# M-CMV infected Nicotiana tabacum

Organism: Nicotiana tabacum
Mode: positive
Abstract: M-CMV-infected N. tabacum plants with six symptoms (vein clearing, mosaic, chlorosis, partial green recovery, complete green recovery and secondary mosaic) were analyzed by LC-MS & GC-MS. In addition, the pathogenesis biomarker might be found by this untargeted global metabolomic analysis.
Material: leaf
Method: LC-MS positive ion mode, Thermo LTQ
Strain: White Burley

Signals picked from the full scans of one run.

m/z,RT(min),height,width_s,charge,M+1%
328.1,1.62,5.3e4,2,1,23
122.1,1.62,3.3e4,2,-,-
295.2,1.62,2.8e4,8,-,-
242.1,1.62,2.6e4,3,-,-
239.1,1.62,2.4e4,2,-,-
302.3,1.62,2.4e4,3,-,-
233.2,1.62,1.9e4,6,-,-
333.2,1.62,1.7e4,2,-,-
244.1,1.62,1.5e4,8,-,-
176.1,1.62,2.1e4,10,-,-
323.6,1.62,1.7e4,3,-,-
292.1,1.62,1.4e4,2,-,-
140.1,1.62,1.3e4,5,-,-
147.1,1.63,2.2e4,21,-,-
310.1,1.63,1.9e4,6,-,-
209.3,1.63,1.9e4,6,-,-
240.2,1.64,4.0e4,2,-,-
101.0,1.64,1.8e4,10,-,-
301.2,1.64,1.4e4,9,-,-
223.1,1.64,1.4e4,19,-,-
124.0,1.65,6.2e4,10,-,-
226.1,1.65,4.3e4,2,-,-
85.1,1.65,2.8e4,9,-,-
188.1,1.65,2.1e4,10,-,-
271.2,1.65,2.0e4,2,-,-
144.1,1.65,1.6e4,11,-,-
272.2,1.65,1.4e4,10,-,-
228.0,1.65,1.3e4,3,-,-
374.2,1.65,1.3e4,3,-,-
193.2,1.65,1.3e4,10,-,-
440.7,1.65,1.3e4,3,-,-
230.1,1.65,6.1e4,2,-,-
252.2,1.65,1.7e4,3,-,-
191.0,1.66,5.1e4,2,-,-
262.2,1.66,1.9e4,2,-,-
283.1,1.66,1.6e4,2,-,-
371.2,1.67,3.9e4,2,1,23
250.2,1.67,1.5e4,6,-,-
320.1,1.68,4.0e4,2,1,27
275.2,1.68,2.0e4,2,-,-
291.3,1.68,1.5e4,2,-,-
254.1,1.68,1.4e4,4,-,-
182.1,1.69,4.8e4,2,-,-
189.1,1.69,3.9e4,2,-,-
187.1,1.69,3.6e4,3,-,-
311.2,1.69,2.2e4,2,-,-
149.1,1.69,2.1e4,21,-,-
333.2,1.69,2.1e4,2,-,-
281.1,1.69,1.5e4,9,-,-
220.1,1.69,4.9e4,2,-,-
156.1,1.69,3.8e4,2,-,-
234.1,1.69,3.6e4,3,-,-
253.2,1.69,2.7e4,2,-,-
284.1,1.69,2.5e4,2,-,-
173.1,1.70,2.4e4,4,-,-
375.3,1.70,2.3e4,3,1,30
294.2,1.70,2.2e4,3,-,-
302.2,1.70,1.8e4,4,-,-
356.1,1.71,1.4e4,2,-,-
238.1,1.72,6.0e4,2,-,-
326.2,1.72,2.5e4,2,1,25
261.2,1.72,1.7e4,2,-,-
119.7,1.73,4.8e4,2,-,-
160.2,1.73,2.7e4,17,-,-
367.2,1.73,2.1e4,6,-,-
458.2,1.73,1.9e4,2,-,-
387.1,1.73,1.5e4,2,-,-
483.7,1.73,1.5e4,4,-,-
119.1,1.73,5.4e4,2,-,-
358.1,1.73,3.1e4,2,-,-
538.3,1.73,2.8e4,2,-,-
459.1,1.73,2.3e4,2,1,35
390.0,1.73,2.2e4,2,-,-
457.2,1.73,2.1e4,3,-,-
237.4,1.73,2.0e4,4,-,-
293.2,1.73,1.6e4,3,-,-
361.4,1.73,1.5e4,2,-,-
320.1,1.74,3.8e4,1,-,-
283.2,1.74,2.7e4,3,-,-
100.1,1.74,1.8e4,5,-,-
366.0,1.75,7.1e4,4,-,-
352.2,1.75,5.6e4,3,1,17
217.1,1.75,2.5e4,3,-,-
373.2,1.75,1.3e4,3,-,-
148.0,1.75,3.7e4,19,-,-
383.3,1.75,2.1e4,1,1,40
443.3,1.76,4.4e4,1,1,40
138.1,1.76,3.8e4,2,-,-
392.2,1.76,2.4e4,2,-,-
807.7,1.76,1.3e4,3,1,42
262.1,1.77,3.2e4,2,-,-
287.1,1.77,3.0e4,5,-,-
275.2,1.77,2.7e4,2,-,-
267.2,1.77,2.4e4,2,-,-
340.2,1.77,2.0e4,2,-,-
92.1,1.77,1.8e4,18,-,-
243.2,1.77,5.6e4,2,1,28
395.2,1.77,2.2e4,5,1,42
322.2,1.77,1.7e4,2,-,-
485.6,1.77,1.5e4,1,1,24
